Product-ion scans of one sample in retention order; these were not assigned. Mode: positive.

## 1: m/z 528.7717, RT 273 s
528.7708 100
520.2712 4
519.7671 10
462.7437 3
457.7055 4
457.2051 9
417.3580 3
416.3524 8
255.2164 3
161.1332 4
145.0480 3
115.0379 3

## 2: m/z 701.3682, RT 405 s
701.3739 100
644.0142 5
603.5268 6
539.3170 5
522.2573 7
473.2006 6
184.0693 6

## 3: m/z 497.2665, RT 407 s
491.2100 3
475.1891 3
474.2004 16
473.1973 70
458.2384 13
457.2330 100
455.1852 9
439.2265 10
377.2669 6
355.2146 3
338.2801 4
337.2741 23
337.2070 12
246.9874 3
228.9793 3
210.9646 4
195.0015 14
184.0722 4
172.9507 4
145.9938 3
120.9628 3
95.0855 4

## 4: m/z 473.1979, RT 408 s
473.2003 12
337.2737 100
337.2090 6
306.2783 24
263.2356 7
163.1530 4
155.0078 4
154.9382 3
147.1171 3
109.0996 5
95.0827 4

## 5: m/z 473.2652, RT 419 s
467.2047 14
450.1949 3
449.1972 8
434.2381 11
433.2329 100
416.2284 4
415.2212 12
364.9712 5
353.2669 5
314.2765 8
313.2732 39
308.9420 9
290.9347 3
246.9893 6
228.9783 7
210.9676 3
195.0031 11
154.9415 3

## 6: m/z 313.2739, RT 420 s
313.2757 9
258.0337 10
216.9775 28
210.9696 11
198.9692 25
185.0774 17
184.0720 100
180.9585 11
167.0236 16
163.0145 8
154.9391 15
149.0604 26
149.0126 27
131.0007 25
124.9991 10
112.9896 29
104.1047 40
85.1007 9

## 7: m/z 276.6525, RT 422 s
228.9795 33
217.9827 10
216.9786 34
199.9764 10
198.9686 28
190.9605 9
189.0520 20
184.0728 100
180.9554 20
172.9532 18
167.0216 13
162.9460 13
154.9399 17
149.0132 10
139.0296 13
136.9308 27
131.0512 13
131.0015 31
125.0001 13
112.9892 19
104.1050 48
86.0981 9

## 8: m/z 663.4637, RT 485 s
663.4649 100
622.0269 23
506.3602 3
184.0726 13

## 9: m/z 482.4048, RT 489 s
338.2083 15
337.2032 46
283.1718 56
195.1197 17
184.0718 40
177.1131 41
133.0853 100
89.0596 31

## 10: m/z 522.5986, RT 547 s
522.5966 100
184.0724 26
124.9995 4
104.1056 4

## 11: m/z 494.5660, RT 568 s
494.5658 100
184.0703 12

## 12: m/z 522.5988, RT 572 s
522.5983 100
381.3367 1
185.0775 1
184.0741 13

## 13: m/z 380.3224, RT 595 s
265.2737 15
264.2691 57
237.2371 7
236.2386 9
185.0819 5
184.0724 100
124.9993 11
86.0944 6

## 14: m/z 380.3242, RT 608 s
265.2714 14
264.2674 37
264.2256 6
237.2358 3
236.2380 19
186.0783 3
185.0776 6
184.0723 100
124.9979 14

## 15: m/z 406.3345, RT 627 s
265.2738 9
264.2702 32
262.2507 7
185.0734 7
184.0729 100
125.0003 14
86.0959 7

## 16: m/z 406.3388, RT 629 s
265.2702 6
264.2681 22
262.2506 8
185.0729 5
184.0737 100
124.9986 14

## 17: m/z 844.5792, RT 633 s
844.5811 100
842.6531 3
841.6454 3
737.5220 2
679.4578 4
656.5555 3
621.4174 4
605.5421 3
564.5441 2
563.5441 5
506.3379 3
505.3388 2
447.2929 5
389.2643 2
305.9846 2
283.9998 4
268.0011 3
186.1215 4
185.0759 7
184.0740 34
175.1357 2
117.0908 3

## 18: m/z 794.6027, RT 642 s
794.6044 15
792.5875 1
737.5343 2
736.5351 9
735.5297 17
733.5147 1
612.5430 2
611.5386 3
606.5541 3
605.5534 1
603.5374 1
590.5563 2
589.5538 5
195.0035 2
185.0753 5
184.0730 100
146.9812 10
124.9982 2
86.0967 3

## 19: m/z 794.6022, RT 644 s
794.6041 20
792.5844 2
737.5323 2
736.5328 10
735.5281 21
733.5135 2
612.5403 1
611.5352 4
606.5497 3
590.5558 3
589.5589 6
195.0029 2
185.0763 5
184.0730 100
164.9917 1
146.9816 10
124.9989 1
86.0956 2

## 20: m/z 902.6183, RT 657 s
902.6227 100
900.1337 2
853.5825 2
795.5439 5
737.5061 5
680.4617 3
679.4578 5
621.4096 3
601.5177 2
563.3744 3
506.3528 2
505.3393 6
447.2915 3
389.2518 2
313.1997 2
302.2098 3
263.2383 2
215.1400 3
186.1217 3
184.0728 7
175.1334 4
157.1057 5

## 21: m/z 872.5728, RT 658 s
872.5751 100
870.6080 3
869.5214 3
824.5437 3
823.5388 3
811.6122 5
810.6016 6
765.4882 3
751.5313 4
707.4606 4
649.4071 5
591.3658 5
533.3301 5
492.3883 3
475.2889 7
306.9831 5
305.9818 4
268.0056 3
184.0737 5
146.9812 4
87.0423 3
81.0322 3

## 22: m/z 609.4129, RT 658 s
609.4101 100
563.3713 7
505.3264 7
467.3020 5
447.2947 5
380.2470 7

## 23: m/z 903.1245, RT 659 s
903.1232 100
901.6029 6
854.5768 2
795.5342 3
737.4989 2
680.4628 2
679.4616 5
621.4152 4
601.5209 2
563.3842 4
448.2927 2
447.2964 4
283.9964 3
233.1753 3
206.1378 2
186.1209 2
184.0745 4
175.1322 3
157.1219 3
99.0836 2

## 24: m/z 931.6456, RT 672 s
931.6413 100
911.6398 2
853.5817 3
796.5530 3
795.5374 2
737.5056 8
680.4734 3
679.4667 4
621.4173 3
591.3752 3
506.3450 2
505.3354 3
447.2943 5
331.2059 3
186.1230 2
184.0744 8
157.1209 4
157.1007 3
117.0912 4

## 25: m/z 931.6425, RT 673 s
931.6425 100
929.1475 4
881.5927 3
810.5991 4
795.5439 5
765.5021 3
680.4601 3
679.4678 5
649.4106 5
622.4172 3
621.4116 4
591.3718 4
533.3299 4
475.2924 3
447.2905 3
389.2466 3
175.1300 4
157.1024 3
117.0906 3
115.0742 4
99.0799 4
87.0442 4

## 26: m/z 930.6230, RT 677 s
930.6180 100
928.6463 6
928.1412 3
881.5804 3
824.5506 2
823.5361 2
810.5940 3
765.5075 5
708.4615 2
707.4512 4
649.4132 6
591.3727 7
475.2904 6
447.3012 3
417.2501 3
359.2058 3
305.9815 3
229.1444 4
200.1221 3
184.0714 3
175.1334 3
87.0440 4

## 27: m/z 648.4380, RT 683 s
648.4420 100
563.3682 5
496.8254 4
447.2976 6
409.2619 4
389.2529 6
342.2157 4
264.2677 5

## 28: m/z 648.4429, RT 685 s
648.4421 100
621.4179 6
525.3532 4
505.3220 3
447.2987 5
438.2892 7
409.7700 4
409.2677 4
389.2410 3
380.2483 7
379.2438 3
264.2683 5
117.0900 3

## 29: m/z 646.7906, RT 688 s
632.7596 49
632.0926 53
621.4082 47
563.3749 95
533.3338 48
525.8525 46
505.3362 54
467.3093 82
447.2905 78
409.2683 66
389.2549 100
380.2465 53
371.2364 52
331.2105 48
117.0910 59

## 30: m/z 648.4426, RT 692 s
648.4388 100
264.2684 5

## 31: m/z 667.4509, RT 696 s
667.7872 100
667.5666 6
667.4490 80
667.1094 40
666.7764 52

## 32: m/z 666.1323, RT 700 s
663.4384 58
651.7766 75
651.4427 93
649.4273 62
621.4264 87
563.3774 65
533.3257 75
505.3299 87
475.2936 96
467.2989 100
438.2725 57
423.7672 81
417.2466 64
409.7719 67
409.2693 91
380.2511 100
117.0895 59

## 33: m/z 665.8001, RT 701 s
663.5280 43
663.4817 51
652.4391 67
651.7642 62
651.4307 100
621.4204 86
583.3915 45
496.8329 42
475.2897 85
467.8061 44
467.3119 40
447.2979 59
438.7874 43
438.2897 75
423.2609 40
409.7708 45
389.2504 58
157.1162 49
87.0431 56

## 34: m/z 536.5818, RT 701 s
536.5788 100
284.2962 9
282.2784 11

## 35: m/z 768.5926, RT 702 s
768.5860 13
766.5724 2
711.4953 1
710.5177 7
709.5130 18
708.5137 2
707.5057 1
585.5155 2
564.5475 2
563.5386 6
510.3960 1
195.0020 1
185.0749 3
184.0733 100
164.9921 1
146.9819 6
124.9999 1
86.0964 3

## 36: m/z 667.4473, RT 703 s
667.4500 100
652.1097 2
651.7624 2
651.4365 2
649.4193 2
632.4340 2
621.4114 3
525.3505 3
510.3161 2
505.3372 3
496.3298 3
481.3083 3
475.2838 2
467.8149 2
467.3099 3
452.2819 2
447.2936 4
438.2927 2
409.2625 2
389.2471 4
331.2138 4
233.1754 3

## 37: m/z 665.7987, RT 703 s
652.1158 50
651.7619 69
651.4346 100
649.4052 59
646.4185 55
621.4291 91
505.3335 78
475.2804 59
452.2881 46
447.2919 74
409.7693 95
409.2638 78
394.2379 55
389.2520 83
342.2244 47
117.0927 70

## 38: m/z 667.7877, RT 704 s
667.7873 100
652.1007 3
651.7567 2
651.4432 2
621.4310 3
563.3862 2
554.3575 2
539.3461 2
505.3215 3
496.8363 2
496.3267 2
481.3064 2
467.3140 4
447.2983 4
438.2875 2
409.2716 3
389.2437 2
380.2436 4
371.2455 2
313.1987 2
311.2947 3
175.1320 2

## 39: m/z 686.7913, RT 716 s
686.7970 100
683.4374 3
679.4595 4
591.3738 4
533.3299 4
505.3366 4
481.3005 4
475.2895 6
467.3129 4
438.2903 4
423.2618 5
409.2654 6
380.7539 4
341.1951 3
175.1259 3

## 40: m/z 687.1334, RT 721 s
687.1342 100
685.4383 48
679.4707 4
621.4230 5
616.5007 3
525.3497 3
496.8332 4
496.3251 5
447.2800 4
438.7865 6
438.2892 3
409.2649 6
389.2489 4
380.7523 3
371.2294 4

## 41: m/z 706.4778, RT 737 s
706.4817 100
704.5613 6
703.5585 8
663.4480 5
554.8717 5
551.3229 6
510.3255 5
495.2645 6
380.2645 5

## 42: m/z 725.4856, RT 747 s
725.4781 100
706.1509 12
686.4429 30
685.4341 70
452.2802 14
423.2647 21
394.2375 10

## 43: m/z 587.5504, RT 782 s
587.5483 100
587.4265 3

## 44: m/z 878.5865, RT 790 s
878.5898 3
813.6055 2
812.6080 15
811.6011 70
810.5989 100
808.5839 3
794.6046 3
753.5330 3
752.5258 17
752.4362 3
751.5248 32
628.5397 9
627.5338 25
607.5646 3
606.5520 12
605.5497 34
603.5300 6
504.3427 4
184.0731 12
164.9916 4
146.9816 28
86.0959 6

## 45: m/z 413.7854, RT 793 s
367.2502 4
360.2518 5
359.2459 23
358.2342 8
357.2307 44
342.2439 3
341.2384 14
340.2241 24
339.2204 100
337.2041 2
335.1693 2
322.2151 6
321.2087 16
258.0401 2
216.9792 5
198.9668 3
184.0729 13
181.0257 5
172.9524 3
163.0155 21
124.9998 11
86.0959 8

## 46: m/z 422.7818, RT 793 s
356.1968 17
355.1921 100
354.1966 52
353.1802 24
339.2196 15
337.1823 15
336.1796 23
335.1656 27
331.2135 17
264.2681 20
216.9794 15
203.0229 16
199.0245 18
189.0056 35
185.0101 19
184.0730 37
181.0249 23
174.9898 34
163.0134 60
130.9994 17
125.0002 44
86.0960 42

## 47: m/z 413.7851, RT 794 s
385.2647 2
360.2467 4
359.2475 26
358.2349 10
357.2308 45
342.2420 5
341.2343 15
340.2242 20
339.2208 100
337.2043 3
323.2194 2
322.2143 2
321.2078 15
216.9774 4
198.9665 4
184.0726 16
181.0247 3
172.9526 2
164.0175 2
163.0152 21
124.9997 12
86.0966 11

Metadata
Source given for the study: food metagenome
MS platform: maXis
Sample: food category: food_source_plant; material: Lo_mein_NFS; setting: solid material, frozen; method: C18 reverse phase UHPLC, ESI positive, Bruker maXis impact HD; extract: ethanol-water (19:1)
Dataset: GFOP - Food - Beverage - Data set 1
Accession: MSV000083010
